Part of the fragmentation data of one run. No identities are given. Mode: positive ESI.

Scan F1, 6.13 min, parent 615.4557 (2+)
• m=85.1016;h=13
• m=87.0448;h=15
• m=89.0603;h=100
• m=102.0681;h=9
• m=133.0861;h=89
• m=155.0988;h=10
• m=177.1125;h=36
• m=215.0481;h=32
• m=215.0745;h=12
• m=221.1375;h=10

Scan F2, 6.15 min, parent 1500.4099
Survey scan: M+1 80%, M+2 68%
• m=149.0449;h=31
• m=167.0556;h=53
• m=221.0843;h=27
• m=225.0432;h=63
• m=239.0954;h=98
• m=285.0103;h=27
• m=299.0619;h=100
• m=300.0631;h=27
• m=355.0713;h=48
• m=359.0291;h=63

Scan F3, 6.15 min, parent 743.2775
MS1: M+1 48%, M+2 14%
• m=59.0611;h=100
• m=60.9173;h=96
• m=89.0605;h=89
• m=123.1172;h=53
• m=147.0895;h=46
• m=184.0739;h=73
• m=311.2944;h=62
• m=329.6611;h=48
• m=379.2297;h=53
• m=624.0637;h=56

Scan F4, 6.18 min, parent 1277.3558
• m=149.0452;h=30
• m=167.0555;h=55
• m=221.0849;h=28
• m=225.0433;h=66
• m=239.0950;h=89
• m=285.0098;h=31
• m=299.0619;h=100
• m=300.0631;h=33
• m=355.0700;h=60
• m=359.0289;h=77

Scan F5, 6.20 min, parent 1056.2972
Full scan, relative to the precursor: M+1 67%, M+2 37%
• m=73.0475;h=69
• m=91.0580;h=42
• m=149.0452;h=34
• m=167.0559;h=56
• m=225.0433;h=56
• m=239.0954;h=77
• m=285.0100;h=41
• m=299.0622;h=100
• m=355.0706;h=72
• m=359.0290;h=57

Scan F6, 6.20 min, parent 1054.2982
• m=73.0475;h=49
• m=91.0580;h=30
• m=149.0450;h=29
• m=167.0556;h=39
• m=225.0432;h=48
• m=239.0954;h=79
• m=285.0101;h=34
• m=299.0622;h=100
• m=355.0706;h=86
• m=359.0289;h=64

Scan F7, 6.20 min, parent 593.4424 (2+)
• m=85.1018;h=14
• m=87.0448;h=14
• m=89.0603;h=100
• m=102.0682;h=12
• m=117.0919;h=6
• m=133.0862;h=75
• m=177.1122;h=32
• m=199.1261;h=7
• m=221.1394;h=7
• m=710.7025;h=11

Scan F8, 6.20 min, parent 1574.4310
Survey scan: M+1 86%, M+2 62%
• m=149.0454;h=27
• m=167.0558;h=54
• m=221.0847;h=32
• m=225.0431;h=71
• m=239.0952;h=100
• m=285.0092;h=30
• m=299.0618;h=88
• m=355.0703;h=50
• m=356.0705;h=21
• m=359.0287;h=65

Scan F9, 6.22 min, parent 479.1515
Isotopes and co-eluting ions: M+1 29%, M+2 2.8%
• m=97.0112;h=100
• m=479.1519;h=7

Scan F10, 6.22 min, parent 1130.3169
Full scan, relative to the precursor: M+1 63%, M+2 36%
• m=91.0580;h=41
• m=149.0451;h=37
• m=167.0556;h=61
• m=225.0432;h=50
• m=239.0952;h=100
• m=285.0101;h=36
• m=299.0620;h=98
• m=300.0619;h=31
• m=355.0700;h=75
• m=359.0284;h=80

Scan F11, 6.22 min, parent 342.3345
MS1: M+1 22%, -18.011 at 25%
• m=73.0474;h=1
• m=91.0581;h=1
• m=154.0052;h=1
• m=240.2324;h=3
• m=342.3346;h=100

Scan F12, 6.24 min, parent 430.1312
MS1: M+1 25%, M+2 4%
• m=97.0112;h=100
• m=430.1319;h=6

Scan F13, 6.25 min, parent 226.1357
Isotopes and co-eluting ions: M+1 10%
• m=69.0707;h=1
• m=83.0861;h=1
• m=95.0861;h=1
• m=97.1017;h=1
• m=151.0886;h=1
• m=184.0891;h=1
• m=191.1799;h=1
• m=208.1247;h=1
• m=209.1896;h=1
• m=226.1358;h=100

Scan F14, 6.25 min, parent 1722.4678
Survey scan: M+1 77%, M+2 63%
• m=149.0451;h=29
• m=167.0557;h=56
• m=221.0851;h=31
• m=225.0432;h=75
• m=239.0953;h=100
• m=285.0105;h=30
• m=299.0621;h=95
• m=300.0624;h=23
• m=355.0699;h=47
• m=359.0284;h=60

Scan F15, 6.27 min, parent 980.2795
• m=73.0475;h=35
• m=91.0580;h=42
• m=149.0454;h=22
• m=167.0558;h=48
• m=225.0433;h=39
• m=239.0953;h=67
• m=285.0103;h=26
• m=299.0623;h=100
• m=355.0706;h=52
• m=359.0291;h=85

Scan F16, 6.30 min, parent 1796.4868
• m=149.0453;h=25
• m=167.0558;h=54
• m=221.0847;h=34
• m=225.0433;h=76
• m=239.0953;h=100
• m=285.0101;h=37
• m=299.0623;h=98
• m=355.0703;h=51
• m=356.0707;h=19
• m=359.0290;h=66

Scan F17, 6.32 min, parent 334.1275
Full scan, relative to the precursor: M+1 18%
• m=294.1152;h=100
• m=314.1214;h=74
• m=334.1277;h=34

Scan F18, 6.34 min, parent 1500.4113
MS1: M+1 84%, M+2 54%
• m=149.0450;h=27
• m=167.0558;h=57
• m=221.0841;h=33
• m=225.0432;h=69
• m=239.0952;h=97
• m=285.0100;h=31
• m=299.0621;h=100
• m=300.0626;h=29
• m=355.0697;h=59
• m=359.0291;h=64

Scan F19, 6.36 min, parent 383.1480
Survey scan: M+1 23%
• m=210.0900;h=1
• m=343.1358;h=29
• m=363.1422;h=13
• m=383.1483;h=100

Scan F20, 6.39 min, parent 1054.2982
• m=73.0475;h=39
• m=91.0580;h=30
• m=167.0558;h=41
• m=225.0433;h=40
• m=239.0953;h=68
• m=285.0101;h=31
• m=299.0620;h=100
• m=355.0703;h=79
• m=359.0291;h=58
• m=415.0379;h=22

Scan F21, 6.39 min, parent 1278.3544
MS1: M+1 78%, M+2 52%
• m=149.0454;h=32
• m=167.0558;h=66
• m=221.0858;h=26
• m=225.0430;h=60
• m=239.0955;h=86
• m=285.0106;h=33
• m=299.0624;h=100
• m=300.0632;h=30
• m=355.0704;h=61
• m=359.0281;h=68

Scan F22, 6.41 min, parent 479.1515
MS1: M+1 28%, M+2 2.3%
• m=97.0112;h=100
• m=479.1517;h=7

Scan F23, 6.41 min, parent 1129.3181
• m=91.0579;h=44
• m=167.0557;h=65
• m=225.0431;h=64
• m=239.0953;h=98
• m=285.0101;h=41
• m=299.0619;h=100
• m=355.0706;h=79
• m=356.0705;h=39
• m=359.0289;h=98
• m=360.0288;h=39

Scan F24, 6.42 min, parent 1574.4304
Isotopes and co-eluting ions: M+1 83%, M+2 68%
• m=149.0450;h=32
• m=167.0558;h=60
• m=221.0854;h=30
• m=225.0430;h=72
• m=239.0951;h=100
• m=285.0093;h=36
• m=299.0620;h=100
• m=300.0635;h=27
• m=355.0706;h=55
• m=359.0293;h=64

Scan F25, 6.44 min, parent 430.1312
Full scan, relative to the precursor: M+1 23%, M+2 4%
• m=97.0112;h=100
• m=430.1312;h=5

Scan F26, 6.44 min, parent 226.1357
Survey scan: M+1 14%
• m=151.0886;h=1
• m=208.1246;h=1
• m=226.1359;h=100

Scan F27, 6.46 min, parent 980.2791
• m=73.0475;h=37
• m=91.0580;h=37
• m=167.0558;h=43
• m=225.0431;h=40
• m=239.0953;h=58
• m=285.0103;h=25
• m=299.0620;h=100
• m=355.0704;h=46
• m=359.0289;h=77
• m=429.0885;h=21

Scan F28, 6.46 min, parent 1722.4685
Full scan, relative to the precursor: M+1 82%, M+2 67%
• m=149.0453;h=29
• m=167.0555;h=47
• m=221.0847;h=32
• m=225.0430;h=77
• m=239.0951;h=93
• m=285.0097;h=27
• m=299.0618;h=100
• m=300.0638;h=19
• m=355.0706;h=48
• m=359.0288;h=60

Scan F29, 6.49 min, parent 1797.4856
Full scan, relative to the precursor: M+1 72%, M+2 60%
• m=149.0449;h=34
• m=167.0558;h=57
• m=221.0852;h=39
• m=225.0430;h=81
• m=239.0954;h=95
• m=285.0095;h=30
• m=299.0620;h=100
• m=300.0623;h=33
• m=355.0709;h=47
• m=359.0293;h=64

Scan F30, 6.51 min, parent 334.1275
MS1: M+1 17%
• m=294.1151;h=100
• m=314.1213;h=70
• m=334.1277;h=33

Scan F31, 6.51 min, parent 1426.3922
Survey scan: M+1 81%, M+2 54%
• m=149.0451;h=27
• m=167.0557;h=61
• m=221.0847;h=28
• m=225.0433;h=69
• m=239.0952;h=88
• m=285.0098;h=27
• m=299.0619;h=100
• m=300.0621;h=27
• m=355.0710;h=63
• m=359.0293;h=64

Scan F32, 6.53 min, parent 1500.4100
• m=149.0449;h=34
• m=167.0555;h=63
• m=221.0843;h=32
• m=225.0431;h=69
• m=239.0952;h=100
• m=285.0090;h=30
• m=299.0620;h=95
• m=300.0634;h=25
• m=355.0706;h=54
• m=359.0289;h=57

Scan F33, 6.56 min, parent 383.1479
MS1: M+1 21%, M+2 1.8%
• m=343.1357;h=29
• m=363.1419;h=16
• m=383.1481;h=100

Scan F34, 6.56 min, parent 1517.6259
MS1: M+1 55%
• m=107.0495;h=13
• m=135.0807;h=100
• m=136.0840;h=10
• m=251.1436;h=30
• m=295.1333;h=61
• m=296.1368;h=17
• m=345.1856;h=14
• m=389.1737;h=10
• m=549.2287;h=15
• m=1268.5247;h=11

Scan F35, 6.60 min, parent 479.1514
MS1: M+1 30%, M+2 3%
• m=97.0112;h=100
• m=479.1516;h=7

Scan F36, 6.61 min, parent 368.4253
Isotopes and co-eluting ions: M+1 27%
• m=60.0815;h=1
• m=368.4255;h=100

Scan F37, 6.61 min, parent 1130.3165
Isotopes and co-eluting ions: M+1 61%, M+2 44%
• m=91.0580;h=41
• m=149.0450;h=44
• m=167.0558;h=67
• m=225.0434;h=65
• m=239.0952;h=98
• m=285.0095;h=50
• m=299.0621;h=100
• m=300.0628;h=40
• m=355.0705;h=88
• m=359.0285;h=79

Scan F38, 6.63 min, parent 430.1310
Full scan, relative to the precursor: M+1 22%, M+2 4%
• m=97.0112;h=100
• m=430.1320;h=6

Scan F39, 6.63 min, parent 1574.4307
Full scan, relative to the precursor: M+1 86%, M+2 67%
• m=149.0451;h=29
• m=167.0555;h=52
• m=221.0846;h=31
• m=225.0434;h=68
• m=239.0955;h=100
• m=285.0098;h=31
• m=299.0617;h=91
• m=300.0623;h=25
• m=355.0702;h=52
• m=359.0285;h=63

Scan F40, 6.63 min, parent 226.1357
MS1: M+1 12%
• m=151.0893;h=1
• m=208.1253;h=1
• m=218.2706;h=1
• m=226.1358;h=100

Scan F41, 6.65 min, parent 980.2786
• m=73.0475;h=37
• m=91.0580;h=36
• m=149.0451;h=23
• m=167.0558;h=43
• m=225.0428;h=37
• m=239.0951;h=59
• m=285.0105;h=23
• m=299.0622;h=100
• m=355.0705;h=49
• m=359.0290;h=82

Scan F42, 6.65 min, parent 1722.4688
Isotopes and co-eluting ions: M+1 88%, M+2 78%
• m=149.0453;h=31
• m=167.0558;h=51
• m=221.0851;h=30
• m=225.0432;h=80
• m=239.0954;h=100
• m=285.0094;h=32
• m=299.0621;h=98
• m=300.0630;h=27
• m=355.0705;h=56
• m=359.0290;h=66

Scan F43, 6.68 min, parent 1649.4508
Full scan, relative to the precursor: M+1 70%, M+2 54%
• m=149.0448;h=25
• m=167.0555;h=52
• m=221.0846;h=30
• m=225.0428;h=66
• m=239.0950;h=100
• m=240.0962;h=28
• m=299.0620;h=91
• m=300.0628;h=37
• m=355.0698;h=50
• m=359.0284;h=55

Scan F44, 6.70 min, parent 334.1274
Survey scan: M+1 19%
• m=294.1152;h=100
• m=314.1214;h=71
• m=334.1279;h=34

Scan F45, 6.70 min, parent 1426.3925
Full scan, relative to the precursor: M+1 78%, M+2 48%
• m=149.0451;h=33
• m=167.0559;h=63
• m=221.0847;h=32
• m=225.0432;h=68
• m=239.0955;h=99
• m=285.0105;h=36
• m=299.0620;h=100
• m=300.0638;h=26
• m=355.0703;h=57
• m=359.0291;h=66

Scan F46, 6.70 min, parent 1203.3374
• m=91.0581;h=29
• m=167.0557;h=58
• m=221.0847;h=28
• m=225.0430;h=53
• m=239.0952;h=81
• m=285.0096;h=28
• m=299.0621;h=100
• m=300.0623;h=26
• m=355.0704;h=57
• m=359.0290;h=71

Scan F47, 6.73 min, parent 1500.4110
• m=149.0451;h=32
• m=167.0554;h=49
• m=221.0849;h=29
• m=225.0431;h=67
• m=239.0951;h=92
• m=285.0108;h=37
• m=299.0622;h=100
• m=300.0634;h=24
• m=355.0707;h=60
• m=359.0284;h=62

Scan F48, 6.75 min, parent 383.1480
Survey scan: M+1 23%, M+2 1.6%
• m=216.8514;h=2
• m=343.1358;h=31
• m=363.1421;h=14
• m=383.1484;h=100

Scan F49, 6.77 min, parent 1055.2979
• m=73.0475;h=54
• m=91.0579;h=34
• m=167.0557;h=46
• m=225.0432;h=45
• m=239.0952;h=76
• m=299.0622;h=100
• m=300.0627;h=34
• m=355.0703;h=74
• m=356.0713;h=35
• m=359.0290;h=53

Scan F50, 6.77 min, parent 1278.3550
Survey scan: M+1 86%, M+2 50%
• m=149.0453;h=29
• m=167.0556;h=52
• m=221.0845;h=32
• m=225.0433;h=49
• m=239.0953;h=89
• m=285.0093;h=26
• m=299.0622;h=100
• m=300.0627;h=28
• m=355.0704;h=60
• m=359.0293;h=60

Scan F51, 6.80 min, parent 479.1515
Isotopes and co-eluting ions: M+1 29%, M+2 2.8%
• m=97.0112;h=100
• m=479.1514;h=8

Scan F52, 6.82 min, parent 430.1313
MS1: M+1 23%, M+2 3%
• m=97.0112;h=100
• m=430.1313;h=6

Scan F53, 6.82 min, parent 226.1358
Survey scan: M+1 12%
• m=151.0885;h=1
• m=208.1254;h=1
• m=226.1358;h=100

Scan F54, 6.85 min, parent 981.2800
• m=73.0475;h=51
• m=91.0580;h=53
• m=167.0557;h=53
• m=225.0432;h=48
• m=239.0953;h=66
• m=299.0620;h=100
• m=300.0632;h=40
• m=355.0711;h=39
• m=359.0288;h=75
• m=360.0295;h=36

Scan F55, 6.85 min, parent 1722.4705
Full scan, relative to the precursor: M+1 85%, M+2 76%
• m=149.0448;h=32
• m=167.0558;h=45
• m=221.0851;h=27
• m=225.0432;h=66
• m=239.0953;h=100
• m=285.0099;h=30
• m=299.0622;h=94
• m=300.0633;h=24
• m=355.0698;h=47
• m=359.0291;h=55

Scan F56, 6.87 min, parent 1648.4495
• m=149.0448;h=28
• m=167.0558;h=53
• m=221.0851;h=28
• m=225.0432;h=75
• m=239.0953;h=99
• m=285.0098;h=31
• m=299.0619;h=100
• m=300.0602;h=23
• m=355.0703;h=47
• m=359.0290;h=60

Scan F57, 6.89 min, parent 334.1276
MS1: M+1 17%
• m=274.1087;h=4
• m=294.1151;h=100
• m=314.1213;h=73
• m=334.1277;h=34

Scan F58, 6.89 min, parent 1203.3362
• m=149.0451;h=27
• m=167.0558;h=51
• m=225.0431;h=60
• m=239.0953;h=85
• m=285.0099;h=31
• m=299.0621;h=100
• m=300.0630;h=28
• m=355.0701;h=62
• m=356.0720;h=27
• m=359.0290;h=71

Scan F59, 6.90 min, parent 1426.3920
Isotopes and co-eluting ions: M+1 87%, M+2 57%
• m=149.0452;h=30
• m=167.0556;h=54
• m=221.0851;h=30
• m=225.0433;h=72
• m=239.0952;h=99
• m=285.0098;h=32
• m=299.0623;h=100
• m=300.0628;h=26
• m=355.0703;h=55
• m=359.0287;h=69

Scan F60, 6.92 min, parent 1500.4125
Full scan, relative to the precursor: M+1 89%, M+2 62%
• m=149.0452;h=28
• m=167.0556;h=48
• m=221.0849;h=28
• m=225.0434;h=59
• m=239.0954;h=88
• m=285.0104;h=24
• m=299.0623;h=100
• m=300.0630;h=27
• m=355.0695;h=46
• m=359.0285;h=59

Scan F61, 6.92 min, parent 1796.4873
• m=149.0452;h=26
• m=167.0557;h=49
• m=221.0843;h=35
• m=225.0431;h=71
• m=239.0953;h=100
• m=285.0102;h=34
• m=299.0623;h=95
• m=300.0623;h=21
• m=355.0703;h=50
• m=359.0291;h=57

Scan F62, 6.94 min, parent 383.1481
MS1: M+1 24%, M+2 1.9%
• m=210.0908;h=1
• m=343.1357;h=28
• m=363.1420;h=14
• m=383.1482;h=100

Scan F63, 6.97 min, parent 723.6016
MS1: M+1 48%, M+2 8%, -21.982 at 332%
• m=59.0498;h=1
• m=60.9154;h=1
• m=89.0601;h=2
• m=119.0860;h=1
• m=123.1178;h=1
• m=133.0861;h=1
• m=184.0740;h=1
• m=701.1129;h=1
• m=721.5953;h=1
• m=723.6026;h=100

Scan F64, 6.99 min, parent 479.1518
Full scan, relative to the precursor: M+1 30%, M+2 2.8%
• m=97.0112;h=100
• m=479.1520;h=7

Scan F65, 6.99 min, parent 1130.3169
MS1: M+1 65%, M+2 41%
• m=91.0580;h=42
• m=149.0454;h=34
• m=167.0558;h=57
• m=221.0850;h=32
• m=225.0432;h=61
• m=239.0952;h=92
• m=285.0096;h=35
• m=299.0620;h=100
• m=355.0703;h=73
• m=359.0291;h=74

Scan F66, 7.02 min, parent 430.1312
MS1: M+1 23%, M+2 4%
• m=97.0112;h=100
• m=430.1312;h=5

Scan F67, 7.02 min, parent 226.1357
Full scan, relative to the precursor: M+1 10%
• m=151.0879;h=1
• m=208.1256;h=1
• m=226.1358;h=100

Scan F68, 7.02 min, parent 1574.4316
• m=149.0453;h=33
• m=167.0554;h=56
• m=221.0852;h=30
• m=225.0434;h=68
• m=239.0950;h=97
• m=285.0112;h=26
• m=299.0622;h=100
• m=300.0612;h=23
• m=355.0710;h=54
• m=359.0281;h=66

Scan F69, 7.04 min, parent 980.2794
• m=73.0475;h=35
• m=91.0579;h=41
• m=149.0450;h=23
• m=167.0556;h=41
• m=225.0431;h=43
• m=239.0952;h=59
• m=285.0096;h=23
• m=299.0621;h=100
• m=355.0702;h=50
• m=359.0289;h=79

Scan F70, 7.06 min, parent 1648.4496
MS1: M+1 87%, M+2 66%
• m=149.0453;h=27
• m=167.0557;h=42
• m=221.0844;h=27
• m=225.0434;h=73
• m=239.0955;h=100
• m=285.0099;h=28
• m=299.0620;h=90
• m=300.0631;h=23
• m=355.0708;h=46
• m=359.0288;h=51

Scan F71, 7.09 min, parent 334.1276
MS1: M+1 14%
• m=294.1154;h=100
• m=314.1216;h=74
• m=334.1279;h=34

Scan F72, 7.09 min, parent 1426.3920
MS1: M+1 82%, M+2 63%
• m=149.0451;h=29
• m=167.0556;h=56
• m=221.0855;h=27
• m=225.0432;h=68
• m=239.0952;h=97
• m=285.0093;h=26
• m=299.0623;h=100
• m=300.0627;h=29
• m=355.0703;h=56
• m=359.0289;h=64

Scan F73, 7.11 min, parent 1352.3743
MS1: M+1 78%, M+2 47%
• m=149.0451;h=31
• m=167.0559;h=54
• m=221.0851;h=29
• m=225.0432;h=63
• m=239.0954;h=100
• m=285.0102;h=35
• m=299.0622;h=93
• m=300.0635;h=26
• m=355.0712;h=59
• m=359.0293;h=67

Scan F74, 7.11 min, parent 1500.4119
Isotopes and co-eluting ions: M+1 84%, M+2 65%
• m=149.0454;h=34
• m=167.0558;h=53
• m=221.0839;h=33
• m=225.0433;h=70
• m=239.0954;h=96
• m=285.0096;h=34
• m=299.0622;h=100
• m=300.0624;h=25
• m=355.0703;h=52
• m=359.0292;h=61

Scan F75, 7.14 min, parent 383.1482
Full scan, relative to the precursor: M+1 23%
• m=343.1357;h=29
• m=363.1420;h=13
• m=383.1483;h=100

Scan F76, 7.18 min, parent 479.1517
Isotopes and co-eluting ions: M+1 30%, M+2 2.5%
• m=97.0112;h=100
• m=479.1519;h=7

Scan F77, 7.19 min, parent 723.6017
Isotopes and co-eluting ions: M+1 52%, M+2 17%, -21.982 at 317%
• m=59.0499;h=1
• m=60.9160;h=1
• m=60.9190;h=1
• m=64.9781;h=1
• m=89.0604;h=2
• m=123.0420;h=1
• m=133.0851;h=1
• m=195.0997;h=1
• m=723.6026;h=100

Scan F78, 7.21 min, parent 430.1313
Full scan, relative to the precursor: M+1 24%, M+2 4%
• m=97.0112;h=100
• m=430.1317;h=5

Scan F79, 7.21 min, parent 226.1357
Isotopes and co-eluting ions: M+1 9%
• m=151.0888;h=1
• m=184.0896;h=1
• m=208.1253;h=1
• m=226.1359;h=100

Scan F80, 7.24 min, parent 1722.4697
• m=149.0453;h=26
• m=167.0558;h=59
• m=217.7242;h=22
• m=221.0849;h=32
• m=225.0434;h=75
• m=239.0955;h=100
• m=285.0102;h=29
• m=299.0623;h=96
• m=355.0703;h=49
• m=359.0288;h=65

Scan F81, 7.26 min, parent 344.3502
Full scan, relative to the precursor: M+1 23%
• m=241.2353;h=1
• m=344.3503;h=100

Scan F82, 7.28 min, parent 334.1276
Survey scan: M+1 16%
• m=294.1153;h=100
• m=314.1215;h=71
• m=334.1279;h=34

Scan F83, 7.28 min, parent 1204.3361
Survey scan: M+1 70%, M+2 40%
• m=149.0449;h=29
• m=167.0557;h=54
• m=221.0851;h=30
• m=225.0433;h=59
• m=239.0953;h=82
• m=299.0622;h=100
• m=300.0636;h=28
• m=355.0707;h=54
• m=359.0297;h=69
• m=360.0300;h=27

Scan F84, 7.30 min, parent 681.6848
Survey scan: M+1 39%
• m=344.3505;h=100
• m=381.3841;h=10
• m=645.6304;h=8

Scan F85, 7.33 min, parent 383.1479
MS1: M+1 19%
• m=81.0704;h=1
• m=343.1359;h=33
• m=363.1420;h=16
• m=383.1483;h=100

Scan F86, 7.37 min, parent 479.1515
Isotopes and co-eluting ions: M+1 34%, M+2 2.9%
• m=97.0112;h=100
• m=479.1522;h=8

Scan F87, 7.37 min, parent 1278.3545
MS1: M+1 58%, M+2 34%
• m=149.0452;h=29
• m=167.0556;h=58
• m=221.0849;h=25
• m=225.0432;h=58
• m=239.0953;h=91
• m=285.0110;h=28
• m=299.0623;h=100
• m=300.0625;h=27
• m=355.0707;h=58
• m=359.0283;h=60

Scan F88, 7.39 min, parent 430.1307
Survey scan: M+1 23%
• m=97.0112;h=100
• m=430.1323;h=6

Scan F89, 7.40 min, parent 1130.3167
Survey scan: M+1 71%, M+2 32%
• m=91.0581;h=41
• m=149.0452;h=36
• m=167.0559;h=58
• m=225.0431;h=73
• m=239.0956;h=93
• m=285.0099;h=36
• m=299.0624;h=100
• m=355.0706;h=79
• m=359.0291;h=78
• m=360.0296;h=37

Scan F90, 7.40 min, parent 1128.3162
• m=91.0581;h=33
• m=149.0453;h=32
• m=167.0559;h=45
• m=221.0853;h=32
• m=225.0433;h=55
• m=239.0954;h=87
• m=285.0103;h=39
• m=299.0622;h=100
• m=355.0704;h=85
• m=359.0291;h=93

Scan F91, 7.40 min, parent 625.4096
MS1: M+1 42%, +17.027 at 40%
• m=105.0704;h=100
• m=215.0428;h=5

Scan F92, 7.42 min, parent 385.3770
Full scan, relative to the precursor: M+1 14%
• m=344.3504;h=100

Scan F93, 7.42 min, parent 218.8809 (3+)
• m=81.0705;h=39
• m=93.0704;h=29
• m=95.0861;h=36
• m=107.0860;h=40
• m=109.1016;h=27
• m=121.1016;h=88
• m=123.1171;h=27
• m=135.1171;h=100
• m=149.1328;h=71
• m=163.1483;h=43

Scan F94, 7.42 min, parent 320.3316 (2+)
• m=57.0706;h=23
• m=69.0706;h=39
• m=81.0705;h=34
• m=83.0862;h=47
• m=95.0861;h=41
• m=97.1017;h=47
• m=109.1016;h=31
• m=111.1173;h=27
• m=303.3049;h=35
• m=320.3315;h=100

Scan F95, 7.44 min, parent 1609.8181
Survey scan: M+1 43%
• m=135.0807;h=100
• m=135.1168;h=17
• m=251.1433;h=39
• m=255.1026;h=64
• m=295.1341;h=82
• m=303.3047;h=20
• m=321.3149;h=20
• m=338.3429;h=59
• m=1227.4791;h=21
• m=1228.4979;h=67

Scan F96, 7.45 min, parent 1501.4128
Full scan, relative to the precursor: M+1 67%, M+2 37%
• m=149.0453;h=29
• m=167.0558;h=54
• m=221.0848;h=30
• m=225.0433;h=68
• m=239.0953;h=94
• m=240.0968;h=30
• m=299.0623;h=100
• m=300.0626;h=32
• m=355.0711;h=47
• m=359.0290;h=60

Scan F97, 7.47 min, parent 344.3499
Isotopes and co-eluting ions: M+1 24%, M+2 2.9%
• m=216.7887;h=1
• m=344.3505;h=100

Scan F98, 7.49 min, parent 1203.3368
• m=91.0581;h=29
• m=167.0560;h=49
• m=221.0849;h=25
• m=225.0432;h=50
• m=239.0953;h=81
• m=285.0110;h=32
• m=299.0621;h=100
• m=300.0621;h=29
• m=355.0706;h=49
• m=359.0286;h=75

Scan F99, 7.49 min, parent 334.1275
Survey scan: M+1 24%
• m=294.1153;h=100
• m=314.1215;h=74
• m=334.1277;h=35

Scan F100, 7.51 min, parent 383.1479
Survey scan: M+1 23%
• m=81.0704;h=1
• m=109.1019;h=1
• m=210.0903;h=1
• m=343.1358;h=31
• m=363.1422;h=16
• m=383.1483;h=100

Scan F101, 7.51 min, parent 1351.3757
• m=149.0449;h=29
• m=167.0557;h=55
• m=221.0850;h=31
• m=225.0431;h=62
• m=239.0953;h=93
• m=285.0096;h=28
• m=299.0622;h=100
• m=355.0701;h=62
• m=359.0289;h=73
• m=360.0299;h=27

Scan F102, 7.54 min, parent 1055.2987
• m=73.0475;h=56
• m=149.0451;h=36
• m=167.0557;h=37
• m=225.0431;h=43
• m=239.0954;h=67
• m=299.0621;h=100
• m=300.0630;h=40
• m=355.0701;h=76
• m=356.0717;h=33
• m=359.0289;h=49

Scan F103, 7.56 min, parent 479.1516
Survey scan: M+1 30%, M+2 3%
• m=97.0112;h=100
• m=479.1527;h=7

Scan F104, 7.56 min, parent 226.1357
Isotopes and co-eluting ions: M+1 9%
• m=69.0705;h=1
• m=83.0862;h=1
• m=95.0860;h=1
• m=97.1015;h=1
• m=151.0885;h=1
• m=191.1803;h=1
• m=208.1252;h=1
• m=209.1908;h=1
• m=218.8062;h=1
• m=226.1358;h=100

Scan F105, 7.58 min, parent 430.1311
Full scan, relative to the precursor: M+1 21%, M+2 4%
• m=97.0112;h=100
• m=430.1313;h=6

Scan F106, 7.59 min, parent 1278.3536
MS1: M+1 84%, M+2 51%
• m=91.0580;h=22
• m=149.0452;h=30
• m=167.0562;h=45
• m=225.0434;h=60
• m=239.0953;h=85
• m=285.0097;h=30
• m=299.0622;h=100
• m=300.0622;h=27
• m=355.0700;h=66
• m=359.0296;h=62

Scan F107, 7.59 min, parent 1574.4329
• m=149.0453;h=28
• m=167.0559;h=60
• m=221.0851;h=30
• m=225.0433;h=70
• m=239.0954;h=100
• m=285.0099;h=30
• m=299.0623;h=99
• m=300.0623;h=24
• m=355.0694;h=58
• m=359.0289;h=59

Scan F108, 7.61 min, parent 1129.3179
• m=91.0580;h=43
• m=167.0558;h=56
• m=225.0434;h=59
• m=239.0953;h=91
• m=285.0104;h=40
• m=299.0621;h=100
• m=300.0625;h=35
• m=355.0706;h=75
• m=356.0710;h=35
• m=359.0295;h=78

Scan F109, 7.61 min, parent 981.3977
• m=73.0475;h=25
• m=91.0580;h=32
• m=167.0557;h=36
• m=225.0431;h=25
• m=239.0953;h=37
• m=299.0620;h=61
• m=300.0630;h=23
• m=355.0704;h=23
• m=359.0291;h=41
• m=981.3990;h=100

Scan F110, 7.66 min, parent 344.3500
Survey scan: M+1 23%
• m=241.2361;h=1
• m=344.3502;h=100

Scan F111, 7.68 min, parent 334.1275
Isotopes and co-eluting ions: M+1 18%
• m=294.1152;h=100
• m=314.1214;h=75
• m=334.1277;h=34

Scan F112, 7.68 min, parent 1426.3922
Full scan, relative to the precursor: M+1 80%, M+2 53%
• m=149.0453;h=30
• m=167.0557;h=57
• m=221.0849;h=28
• m=225.0432;h=64
• m=239.0954;h=100
• m=285.0099;h=30
• m=299.0620;h=94
• m=300.0630;h=26
• m=355.0705;h=57
• m=359.0289;h=64

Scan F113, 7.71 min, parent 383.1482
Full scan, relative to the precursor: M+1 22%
• m=81.0704;h=1
• m=343.1358;h=30
• m=363.1419;h=14
• m=383.1483;h=100

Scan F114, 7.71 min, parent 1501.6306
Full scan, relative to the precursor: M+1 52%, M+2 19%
• m=119.0859;h=65
• m=135.0807;h=100
• m=167.0558;h=25
• m=225.0433;h=30
• m=239.0950;h=36
• m=251.1432;h=31
• m=295.1335;h=57
• m=299.0623;h=37
• m=355.0707;h=21
• m=359.0289;h=23

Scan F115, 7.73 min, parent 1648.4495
• m=149.0447;h=30
• m=167.0558;h=49
• m=221.0854;h=28
• m=225.0431;h=66
• m=239.0955;h=100
• m=285.0099;h=31
• m=299.0623;h=93
• m=300.0623;h=23
• m=355.0696;h=51
• m=359.0291;h=56

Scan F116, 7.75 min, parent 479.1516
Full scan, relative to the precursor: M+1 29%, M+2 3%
• m=97.0112;h=100
• m=479.1528;h=8

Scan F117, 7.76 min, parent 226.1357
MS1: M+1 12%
• m=151.0886;h=1
• m=208.1250;h=1
• m=218.8009;h=1
• m=226.1359;h=100

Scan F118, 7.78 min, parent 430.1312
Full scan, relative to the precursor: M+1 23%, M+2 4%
• m=97.0112;h=100
• m=430.1310;h=6

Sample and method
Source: Danio rerio
Mass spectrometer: Thermo Q Exactive HF-X Orbitrap
Material: muscle
Genotype: tango2 mutant
Time: 4 weeks
Method: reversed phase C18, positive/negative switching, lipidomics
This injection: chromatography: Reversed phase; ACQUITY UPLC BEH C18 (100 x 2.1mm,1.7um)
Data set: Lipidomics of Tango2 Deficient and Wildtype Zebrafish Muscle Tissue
